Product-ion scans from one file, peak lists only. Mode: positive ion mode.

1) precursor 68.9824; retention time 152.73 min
{"peak_mz": [41.039, 52.940, 42.033],
 "abundance": [100, 33, 8]}

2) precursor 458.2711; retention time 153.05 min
{"peak_mz": [339.193, 97.065, 90.978, 353.816, 189.120, 133.084, 259.169, 285.260, 326.792, 200.953, 268.110, 348.905, 227.960, 291.106, 64.977, 317.238, 349.802, 273.784, 189.152, 236.904, 91.005, 353.892],
 "abundance": [100, 98, 79, 63, 59, 57, 55, 48, 34, 28, 26, 26, 26, 25, 22, 12, 11, 6, 5, 5, 3, 2]}

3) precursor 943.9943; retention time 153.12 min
{"peak_mz": [943.995, 226.949, 362.922, 600.800, 318.874, 472.903, 807.833, 808.568, 808.668, 876.546, 732.671, 830.546, 844.990, 668.891, 755.695, 693.871, 829.633, 928.038, 524.968, 780.784, 853.980, 318.906],
 "abundance": [100, 34, 30, 18, 15, 15, 10, 10, 10, 8, 7, 5, 5, 5, 5, 5, 4, 4, 4, 4, 3, 2]}

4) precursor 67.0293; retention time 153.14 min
{"peak_mz": [67.027, 40.020],
 "abundance": [100, 48]}

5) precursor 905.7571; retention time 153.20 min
{"peak_mz": [46.065, 905.752, 607.552, 430.910, 627.526, 838.871, 226.952, 859.083, 566.882, 577.513, 814.991, 47.065, 614.618, 267.915, 374.685, 634.870],
 "abundance": [100, 69, 6, 6, 5, 3, 3, 3, 2, 2, 2, 2, 2, 1, 1, 1]}

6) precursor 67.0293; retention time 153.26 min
{"peak_mz": [40.018, 41.038, 67.028, 41.027],
 "abundance": [100, 50, 44, 40]}

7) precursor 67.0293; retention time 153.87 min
{"peak_mz": [40.019, 67.030, 41.038, 42.687, 65.036],
 "abundance": [100, 90, 33, 9, 7]}

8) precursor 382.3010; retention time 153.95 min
{"peak_mz": [170.992, 294.294, 294.137, 234.928, 339.288, 75.041, 292.886, 90.978, 74.098, 237.001, 107.048, 291.143, 74.042, 88.021, 180.863, 228.222, 129.971, 129.995, 274.837, 261.090, 229.027, 234.956],
 "abundance": [100, 95, 58, 56, 52, 51, 49, 48, 43, 43, 40, 40, 35, 33, 31, 29, 22, 21, 18, 17, 14, 13]}

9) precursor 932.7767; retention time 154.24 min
{"peak_mz": [932.774, 74.097, 624.487, 660.823, 660.953, 592.824, 440.183, 728.761, 874.216, 916.191, 436.971, 492.362, 899.774, 728.799, 915.759, 431.238, 593.748, 899.520, 660.276, 288.912, 524.828, 865.023],
 "abundance": [100, 50, 4, 4, 4, 3, 3, 3, 2, 2, 2, 1, 1, 1, 1, 1, 1, 1, 1, 1, 1, 1]}

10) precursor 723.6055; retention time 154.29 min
{"peak_mz": [723.604, 74.097, 356.260, 364.954, 88.078, 540.880, 283.274, 60.080, 261.247, 89.984, 655.990, 355.264, 519.308, 404.980, 254.137, 336.921, 570.779, 586.953, 226.937, 519.938, 261.296],
 "abundance": [100, 13, 10, 10, 9, 8, 7, 6, 6, 4, 4, 4, 4, 3, 2, 2, 2, 1, 1, 1, 1]}

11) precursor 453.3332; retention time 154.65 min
{"peak_mz": [318.791, 408.787, 187.038, 363.790, 379.781, 156.069, 409.782, 292.139, 90.976, 291.801, 273.785, 385.176, 132.986, 326.830, 64.977, 316.786, 275.808, 136.124, 319.796, 386.188, 453.329, 408.743],
 "abundance": [100, 67, 49, 43, 33, 27, 25, 18, 17, 11, 11, 11, 10, 10, 10, 10, 9, 8, 6, 6, 5, 5]}

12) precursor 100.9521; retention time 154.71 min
{"peak_mz": [72.937, 55.935, 44.050, 55.054, 84.090, 59.033, 56.943, 41.038, 45.053, 72.080, 59.940, 71.048, 58.933],
 "abundance": [100, 26, 20, 5, 4, 3, 3, 2, 2, 1, 1, 1, 1]}

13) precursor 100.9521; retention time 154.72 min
{"peak_mz": [72.937, 55.935, 44.050, 56.057, 58.030, 73.085, 84.088, 74.096, 72.080, 68.983, 54.035, 69.938, 59.048, 45.034, 51.941, 67.934],
 "abundance": [100, 24, 11, 6, 4, 4, 3, 2, 2, 2, 2, 2, 1, 1, 1, 1]}

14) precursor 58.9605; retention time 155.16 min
{"peak_mz": [58.961, 43.041, 43.019, 42.035],
 "abundance": [100, 3, 1, 1]}

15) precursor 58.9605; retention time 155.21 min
{"peak_mz": [58.960, 42.035, 43.037],
 "abundance": [100, 4, 1]}

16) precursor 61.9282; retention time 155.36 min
{"peak_mz": [44.014, 61.928, 45.017, 50.305],
 "abundance": [100, 90, 14, 3]}

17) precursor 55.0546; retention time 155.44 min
{"peak_mz": [40.031],
 "abundance": [100]}

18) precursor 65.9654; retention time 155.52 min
{"peak_mz": [65.965, 51.942],
 "abundance": [100, 19]}

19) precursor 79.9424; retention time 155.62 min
{"peak_mz": [77.040, 53.039, 54.033, 46.989, 77.073],
 "abundance": [100, 45, 38, 4, 4]}

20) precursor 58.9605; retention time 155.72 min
{"peak_mz": [58.961, 43.043, 42.034, 56.933, 41.958],
 "abundance": [100, 18, 17, 5, 4]}

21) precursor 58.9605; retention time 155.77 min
{"peak_mz": [58.961, 42.035, 40.077, 43.106, 43.019],
 "abundance": [100, 6, 2, 1, 1]}

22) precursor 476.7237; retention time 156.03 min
{"peak_mz": [332.242, 368.742, 84.960, 347.802, 46.065, 340.737, 411.268, 458.755, 246.860, 422.695, 411.731, 318.791, 456.728, 345.281, 244.865, 393.699, 363.787, 388.229, 314.790, 355.786, 413.699, 358.689],
 "abundance": [100, 95, 92, 68, 63, 55, 51, 50, 49, 49, 42, 41, 40, 38, 38, 36, 32, 32, 31, 30, 29, 29]}

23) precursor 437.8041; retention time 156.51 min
{"peak_mz": [376.654, 376.193, 392.144, 390.184, 294.217, 341.747, 272.812, 333.751, 318.210, 244.793, 92.049, 320.750, 377.167, 340.719, 393.177, 309.703, 324.232, 349.186, 316.795, 333.211, 248.802, 323.719],
 "abundance": [100, 98, 95, 92, 90, 89, 88, 88, 79, 73, 73, 73, 72, 71, 70, 68, 67, 63, 62, 60, 57, 57]}

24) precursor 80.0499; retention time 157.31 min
{"peak_mz": [51.986, 53.039, 80.050, 52.019, 78.036],
 "abundance": [100, 81, 75, 73, 17]}

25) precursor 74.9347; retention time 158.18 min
{"peak_mz": [55.935, 56.941, 44.051, 49.988, 46.989, 46.066, 50.989, 43.005, 57.933, 46.509, 56.307],
 "abundance": [100, 52, 40, 37, 33, 29, 29, 22, 19, 17, 3]}

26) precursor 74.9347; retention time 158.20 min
{"peak_mz": [56.943, 55.935, 46.989, 46.066, 49.988, 43.005, 50.987, 72.936, 74.933, 44.990, 55.959, 43.213],
 "abundance": [100, 67, 39, 35, 29, 28, 21, 13, 13, 8, 2, 1]}

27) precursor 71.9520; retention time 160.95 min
{"peak_mz": [57.058, 44.050, 42.035, 71.951, 55.935, 55.055, 55.958, 53.939, 56.048, 40.202, 57.092, 44.204, 44.220, 40.116],
 "abundance": [100, 88, 86, 76, 65, 33, 14, 11, 10, 2, 2, 2, 2, 1]}

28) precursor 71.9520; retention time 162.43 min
{"peak_mz": [42.035, 57.058, 44.050, 71.952, 55.054, 56.050, 55.935, 55.956, 53.039, 42.273, 70.065],
 "abundance": [100, 90, 83, 67, 60, 31, 21, 19, 10, 6, 4]}

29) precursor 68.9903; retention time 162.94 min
{"peak_mz": [42.034, 41.039, 40.494, 49.988, 55.933, 54.034, 50.112, 42.058, 40.523],
 "abundance": [100, 69, 62, 60, 19, 18, 5, 3, 3]}

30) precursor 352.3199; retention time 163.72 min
{"peak_mz": [72.082, 352.318, 307.260, 334.148, 173.864, 90.091, 136.058, 170.995, 67.052, 304.110, 310.768, 71.085, 263.099, 308.265, 81.071, 183.012, 231.938, 159.117, 311.196, 151.149, 308.283],
 "abundance": [100, 58, 49, 13, 13, 12, 9, 7, 7, 6, 5, 5, 5, 4, 4, 3, 3, 3, 2, 2, 2]}

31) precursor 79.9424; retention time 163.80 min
{"peak_mz": [53.039, 51.986, 51.023, 77.038, 51.044, 52.008, 53.066],
 "abundance": [100, 57, 29, 25, 2, 2, 1]}

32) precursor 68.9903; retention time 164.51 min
{"peak_mz": [55.935, 42.034, 40.494, 41.173, 42.148, 65.965],
 "abundance": [100, 82, 63, 14, 6, 3]}

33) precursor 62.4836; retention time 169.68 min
{"peak_mz": [45.016, 44.013, 45.038],
 "abundance": [100, 38, 3]}

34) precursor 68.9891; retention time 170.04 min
{"peak_mz": [55.935, 41.039, 55.962, 68.993, 41.066],
 "abundance": [100, 72, 6, 5, 1]}

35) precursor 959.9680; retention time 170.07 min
{"peak_mz": [959.957, 886.146, 868.860],
 "abundance": [100, 29, 9]}

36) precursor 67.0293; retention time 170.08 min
{"peak_mz": [40.019, 42.034, 41.038, 67.030, 64.969, 49.988],
 "abundance": [100, 28, 21, 15, 15, 13]}

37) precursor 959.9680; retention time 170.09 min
{"peak_mz": [40.960, 959.966, 933.587, 711.923],
 "abundance": [100, 47, 8, 6]}

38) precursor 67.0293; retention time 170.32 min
{"peak_mz": [40.019, 49.988, 67.029, 41.039, 40.180, 50.003],
 "abundance": [100, 92, 91, 55, 37, 12]}

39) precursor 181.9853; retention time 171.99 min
{"peak_mz": [122.949, 140.959, 120.952, 96.938],
 "abundance": [100, 45, 39, 15]}

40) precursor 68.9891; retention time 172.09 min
{"peak_mz": [41.039, 65.965, 51.985, 62.482, 54.035, 40.495],
 "abundance": [100, 75, 35, 34, 28, 11]}

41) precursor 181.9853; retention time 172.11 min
{"peak_mz": [122.949, 140.958, 95.051, 120.950, 108.962, 126.101, 97.944, 154.082, 165.112, 93.973, 72.936, 83.062, 138.058, 98.016],
 "abundance": [100, 36, 13, 10, 9, 8, 7, 4, 4, 4, 3, 2, 2, 1]}

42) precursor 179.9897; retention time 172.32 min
{"peak_mz": [120.954, 138.965, 143.882, 95.086, 134.059, 72.936, 150.093, 121.143, 162.092, 121.001, 143.921],
 "abundance": [100, 28, 19, 15, 6, 6, 5, 2, 1, 1, 1]}

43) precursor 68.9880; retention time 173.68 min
{"peak_mz": [42.034],
 "abundance": [100]}

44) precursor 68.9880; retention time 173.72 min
{"peak_mz": [41.038, 65.965, 41.187],
 "abundance": [100, 46, 10]}

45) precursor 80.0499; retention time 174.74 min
{"peak_mz": [80.049, 53.040, 51.985, 61.976],
 "abundance": [100, 47, 44, 12]}

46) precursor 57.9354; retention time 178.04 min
{"peak_mz": [57.935, 42.035, 43.042, 56.050, 56.085, 43.063],
 "abundance": [100, 31, 21, 12, 1, 1]}

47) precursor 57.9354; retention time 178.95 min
{"peak_mz": [57.935, 42.034, 43.043, 43.083],
 "abundance": [100, 35, 18, 3]}

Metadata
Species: Homo sapiens
Acquired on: 6545 Q-TOF LC/MS
Dataset: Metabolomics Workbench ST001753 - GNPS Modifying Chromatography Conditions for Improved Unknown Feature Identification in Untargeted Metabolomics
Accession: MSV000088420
